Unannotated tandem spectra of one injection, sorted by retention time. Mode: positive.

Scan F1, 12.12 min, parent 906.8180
strong (>30%): 226.953 702.867 362.926
medium (5-30%): 430.918 903.563 904.543 494.567 498.890 634.882 904.582 493.349 294.938 770.849 566.887 581.228 903.079 766.343 147.117 906.808 838.461 253.899 268.967

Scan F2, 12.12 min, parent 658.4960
strong (>30%): 658.500 225.077 489.314
medium (5-30%): 265.073 207.064 656.360 122.096 226.949 377.199 437.216 546.379 549.339 547.376 601.444 382.274 136.112 179.068 591.540 378.273 324.084 326.101 402.265

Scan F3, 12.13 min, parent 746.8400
strong (>30%): 746.845 226.950
medium (5-30%): 430.912 472.900 200.954 743.415 687.484 227.175 688.505 214.136 744.418 744.840 592.407 337.937 705.482 184.891 312.147 621.099 641.017 372.827 442.879 253.062

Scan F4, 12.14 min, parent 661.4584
strong (>30%): 661.464
medium (5-30%): 207.064 225.075 658.500 659.365 659.565 549.344 377.192 546.381 659.495 658.367 489.330 226.952 252.869
weak (<5%): 434.253 445.320 602.657 281.329 429.982 419.198 439.213 466.223

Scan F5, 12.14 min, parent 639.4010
strong (>30%): 639.405
medium (5-30%): 637.357 635.722 637.424 226.954 158.963 430.912 283.262 553.276 573.870 261.155 354.897 151.129 269.300 300.979 403.283 122.095 283.322 467.289 282.311 472.176 296.332

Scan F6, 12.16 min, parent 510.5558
strong (>30%): 510.562 508.579
medium (5-30%): 507.322 282.316 508.335 507.807 254.285 226.957 472.112 493.553
weak (<5%): 430.907 507.533 127.038 455.317 155.070 441.298 479.257 270.326 306.825 268.303 475.309 492.550

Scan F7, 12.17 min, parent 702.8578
strong (>30%): 226.951 158.965 430.914 362.925
medium (5-30%): 566.891 401.930 634.867 299.972 431.918 567.886 637.417 664.944 217.099 548.451 362.269 448.855 432.920 169.000 430.300 522.565 294.941 700.453

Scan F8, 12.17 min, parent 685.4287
strong (>30%): 685.434 683.433
medium (5-30%): 226.950 150.127 466.537 242.925 621.409 265.961 453.247 566.886 498.922 265.181 522.588 681.868 177.113 420.812 259.101 629.549 315.189 154.097 620.591 496.568

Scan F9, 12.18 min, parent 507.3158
strong (>30%): 505.545 254.285 437.239 504.504 258.278 270.310
medium (5-30%): 492.544 504.283 493.567 133.068 442.147 441.293 255.286 433.265 464.525 303.138 427.275 155.065 256.301 497.025 505.402 282.316

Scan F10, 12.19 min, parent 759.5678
strong (>30%): 759.575 647.450
medium (5-30%): 756.536 757.541 535.325 757.025 648.453 226.951 697.527 321.151 644.424 755.461 274.146 649.459 696.512 469.927 320.147 605.976 219.101 585.399 535.382 362.925

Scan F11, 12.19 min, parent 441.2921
strong (>30%): 441.297
medium (5-30%): 438.244 439.244 371.168 438.285 431.267
weak (<5%): 438.514 169.982 226.954 285.871 304.890 282.322 341.213 399.243 423.339 268.276 173.090 257.131 372.217 217.103 435.942 437.248

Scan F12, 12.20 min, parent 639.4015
strong (>30%): 639.405
medium (5-30%): 226.952 569.316 637.348 122.096 232.980 158.965 637.437 247.177 637.299 529.298 555.315 160.969 228.955 129.996 271.158 283.267 476.269 300.961 310.322 419.283 231.095

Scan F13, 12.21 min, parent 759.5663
strong (>30%): 759.572
medium (5-30%): 647.449 756.536 757.534 757.020 535.323 226.950 648.451
weak (<5%): 303.137 756.442 501.306 584.390 472.256 556.865 758.027 757.465 757.721 536.322 755.693 755.438 707.427 246.152

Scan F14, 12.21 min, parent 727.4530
strong (>30%): 727.456 685.432 686.432
medium (5-30%): 687.435 687.805 226.951 659.442 725.400 725.650 523.611 685.531 725.515 200.954 655.431 589.890 725.904 186.885 388.023 494.401 158.959 378.888 210.990

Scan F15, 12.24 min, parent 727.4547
strong (>30%): 685.435 727.458 686.434
medium (5-30%): 226.947 725.610 661.452 158.965 375.189 619.417 294.934 362.928 661.288 424.756 209.040 687.501 459.329 391.929 595.908 601.303 215.092 373.187 566.901

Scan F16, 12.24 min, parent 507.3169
strong (>30%): 437.232 505.543 282.312 504.518 254.281 441.296 256.259 286.319 129.986 492.554 304.983 256.299 505.329
medium (5-30%): 150.131 469.321 258.280 172.069 254.241 382.296 257.299 371.160 441.355

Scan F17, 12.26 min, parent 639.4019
strong (>30%): 639.409
medium (5-30%): 637.345 226.951 637.441 282.317 302.230 229.198 636.881 571.324 255.238 295.182 436.943 363.928 637.900 300.967 282.944 199.085 521.596 510.564 197.977 582.623 243.945

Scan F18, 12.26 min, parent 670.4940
strong (>30%): 670.498
medium (5-30%): 226.951 430.905 668.417 637.343 537.914 311.295 446.251 667.403 283.264 397.180 668.630 261.168 464.905 558.379 559.378 243.942 372.158 221.980 334.114 584.364 413.276

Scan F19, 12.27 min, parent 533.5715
strong (>30%): 226.950 533.572 284.294 531.379 531.529
medium (5-30%): 163.160 312.924 282.281 430.911 146.909 122.098 281.295 495.810 134.096 318.807 465.224 301.988 158.965 265.962 397.164 449.222 500.291

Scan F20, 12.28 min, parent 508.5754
strong (>30%): 508.580
medium (5-30%): 441.301 506.552 282.317 437.227 254.283
weak (<5%): 492.549 256.263 258.275 505.552 505.311 283.319 493.551 98.103 487.588 371.156 481.464 284.293 218.924 368.402 155.075 306.881

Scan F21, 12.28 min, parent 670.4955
strong (>30%): 670.498 226.953 558.371
medium (5-30%): 446.248 667.405 401.943 362.931 668.406 469.921 334.132 265.956 559.386 447.254 536.847 637.344 668.468 158.968 150.123 363.938 151.110 433.912 568.586

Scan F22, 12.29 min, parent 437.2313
strong (>30%): 437.236
medium (5-30%): 371.169 435.271 287.154 357.907 434.285
weak (<5%): 315.150 435.356 371.142 435.198 143.028 388.063 370.973 434.426 165.012 216.057 172.114

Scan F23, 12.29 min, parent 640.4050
strong (>30%): 640.409 575.428 283.260 463.300 637.342 569.324 637.858
medium (5-30%): 576.431 226.951 570.330 638.673 265.961 437.185 282.322 638.361 375.192 439.877 638.872 158.967 606.543 591.298 253.221

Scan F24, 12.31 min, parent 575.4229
strong (>30%): 575.428
medium (5-30%): 463.302
weak (<5%): 351.181 573.339 464.311 239.050 407.194 573.848 573.519 492.543 352.047 333.167 270.323 463.383 504.928 437.207 284.306 508.296 232.980 169.062 572.555 135.003

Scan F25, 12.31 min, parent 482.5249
strong (>30%): 482.530
medium (5-30%): 254.285 464.522 480.511 282.316 240.272
weak (<5%): 465.522 441.297 442.302 352.398 283.318 226.256 243.119 411.248 241.264 270.313 358.676 426.289 408.927 188.992 338.388 460.346

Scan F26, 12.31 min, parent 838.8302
strong (>30%): 226.951
medium (5-30%): 702.860 566.890 158.962 634.875 362.927 771.488 173.076 581.242 583.236 498.901 567.894 254.156 772.494 430.915 770.856 216.915 431.919 628.971 237.084 757.022 129.985

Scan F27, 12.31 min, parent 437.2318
strong (>30%): 437.236
medium (5-30%): 434.281 351.114 134.117 300.963 165.034 151.086 286.302 368.089 130.161 347.190 305.186 159.988 166.888 434.189 266.976 177.111 276.166 221.050
weak (<5%): 284.258 435.253 435.207

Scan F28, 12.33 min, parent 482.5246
strong (>30%): 482.529
medium (5-30%): 480.514 464.520 465.527 441.299 258.283 254.283
weak (<5%): 255.283 480.551 268.302 479.340 255.315 282.312 230.246 450.231 256.271 427.432 438.497 343.267 413.266 414.217 240.272

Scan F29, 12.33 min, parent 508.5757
strong (>30%): 508.581
medium (5-30%): 492.551 282.317 254.285
weak (<5%): 506.338 284.301 441.296 505.539 414.828 301.947 493.551 226.952 74.029 226.262 217.100 276.156 381.194 437.244 325.067 505.291 506.529 471.103

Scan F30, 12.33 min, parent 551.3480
strong (>30%): 551.354
medium (5-30%): 481.259 284.299 511.569 549.290 493.558 482.532 265.963 425.218 492.553 243.930 268.302 170.092 520.811 109.066 256.262 548.600 454.261 258.131 255.286 305.162 128.954

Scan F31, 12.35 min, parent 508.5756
strong (>30%): 508.583
medium (5-30%): 254.286 492.547 506.560 282.316
weak (<5%): 437.234 470.337 256.300 441.295 284.290 255.286 505.542 271.319 438.241 282.285 271.162 505.116 494.823 221.230 271.080 474.303 229.087

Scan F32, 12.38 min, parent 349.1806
strong (>30%): 349.183
medium (5-30%): 347.131 347.167 268.304
weak (<5%): 332.254 144.077 347.220 215.948 189.096 167.070 286.224 309.204 282.957 308.945 308.266 216.929

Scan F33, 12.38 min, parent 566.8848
strong (>30%): 158.964 362.928 226.950 430.912 498.898 294.935
medium (5-30%): 565.330 282.320 522.559 492.544 564.611 363.931 510.560 202.050 478.520 463.298 268.229 240.248 422.491 137.130 427.287 563.850

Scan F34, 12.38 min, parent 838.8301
strong (>30%): 226.950 566.890
medium (5-30%): 362.927 634.881 430.917 702.857 771.476 773.487 498.904 158.965 581.229 227.954 703.878 228.957 774.883 461.029 543.521 770.859 294.932 521.373 585.249 773.375

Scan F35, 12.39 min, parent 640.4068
strong (>30%): 640.408 265.967
medium (5-30%): 638.676 638.365 637.401 638.332 569.309 181.111 395.179 607.401 637.333 617.849 386.304 570.294 616.855 511.086 617.888 385.178 488.868 637.489 123.120 440.875

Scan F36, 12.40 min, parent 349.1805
strong (>30%): 349.183
medium (5-30%): 347.270 347.164 302.002
weak (<5%): 281.273 308.256 347.216 347.246 273.141 346.345 347.134 218.171

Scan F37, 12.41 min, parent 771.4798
strong (>30%): 771.487 226.951
medium (5-30%): 430.910 566.884 498.897 362.929 158.966 769.723 159.968 600.437 396.082 442.377 315.002 109.089 533.578 703.374 556.821 567.893 738.978 634.875 322.867 415.164

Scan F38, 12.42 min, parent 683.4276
strong (>30%): 613.345 297.281 287.153 158.960 150.130 311.923 395.319 172.086 650.937 658.132 547.893 681.406 662.684 226.948 286.302 680.585 219.137 615.162 653.733 216.095 410.946 679.813

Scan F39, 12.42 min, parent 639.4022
strong (>30%): 639.407
medium (5-30%): 569.306 122.096 108.081 592.551 284.270 101.007 571.320 355.240 637.679 375.974 230.119 431.908 636.662 637.311 637.355 255.230 351.178 500.903 569.190 226.950 391.190

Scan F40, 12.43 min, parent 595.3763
strong (>30%): 595.382
medium (5-30%): 525.290 593.362 593.325 183.105 393.366 460.921 524.593 229.148 252.879 284.292 507.302 558.553 133.089 447.251 464.533 128.043 217.103 312.324 158.965 226.957 401.185

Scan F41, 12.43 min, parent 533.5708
strong (>30%): 533.578 226.952 531.356
medium (5-30%): 284.291 227.950 319.803 531.525 530.321 531.559 284.326 518.572 500.288 253.170 451.229 465.224 495.430 504.106 228.961 265.961 364.980 531.242 125.103

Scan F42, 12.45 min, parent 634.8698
strong (>30%): 362.927 430.915 226.952 498.898 158.964
medium (5-30%): 569.315 311.301 631.571 310.921 597.340 617.417 275.201 299.204 497.397 435.281 633.171 90.974 563.851 190.146 350.901 631.370 632.414

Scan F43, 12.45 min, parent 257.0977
strong (>30%): 257.101
medium (5-30%): 158.945 171.090 255.214 240.125 239.127 158.018 214.119 248.163

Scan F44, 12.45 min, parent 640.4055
strong (>30%): 640.408 638.600 283.265 637.352 265.962 638.299 245.162 572.915 298.973 363.198 637.422 252.885 131.167 637.866 570.317 208.981 554.298 185.078 296.316 566.913 618.379 122.098

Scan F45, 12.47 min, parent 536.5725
strong (>30%): 536.575
medium (5-30%): 265.964 284.294 533.577 534.572 226.951 533.354 451.793 132.989 465.969 400.912 518.498 471.341 533.273 129.057 520.575 265.041 453.788 135.001 284.335 316.797 363.781

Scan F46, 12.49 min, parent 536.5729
strong (>30%): 536.576
medium (5-30%): 534.579 284.295 533.577 265.964 533.370 226.958 534.345 122.101 533.866 226.156 322.348 469.331 534.930 256.254 281.052 495.326 198.218 210.118 284.335 300.965 437.950

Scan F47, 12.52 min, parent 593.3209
strong (>30%): 593.320 525.285
medium (5-30%): 441.293 550.578 257.080 562.357 122.132 591.441 535.708 249.923 265.960 295.193 329.243 490.872 107.964 280.296 386.739 299.914 296.330 464.515 591.530 230.929

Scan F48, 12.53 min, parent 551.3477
strong (>30%): 551.346 481.260
medium (5-30%): 549.292 549.805 549.330 226.949 492.548 158.964 493.552 217.083 301.349 336.929 282.329 282.289 493.495 450.459 424.810 441.289 297.324 270.314 469.430 482.259

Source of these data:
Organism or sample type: Cyanobacteria
Mass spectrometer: maXis
Preparation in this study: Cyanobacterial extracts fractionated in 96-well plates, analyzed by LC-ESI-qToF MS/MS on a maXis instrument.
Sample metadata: method: LC-ESI-qToF MS/MS, maXis
Project: Cyanobacteria
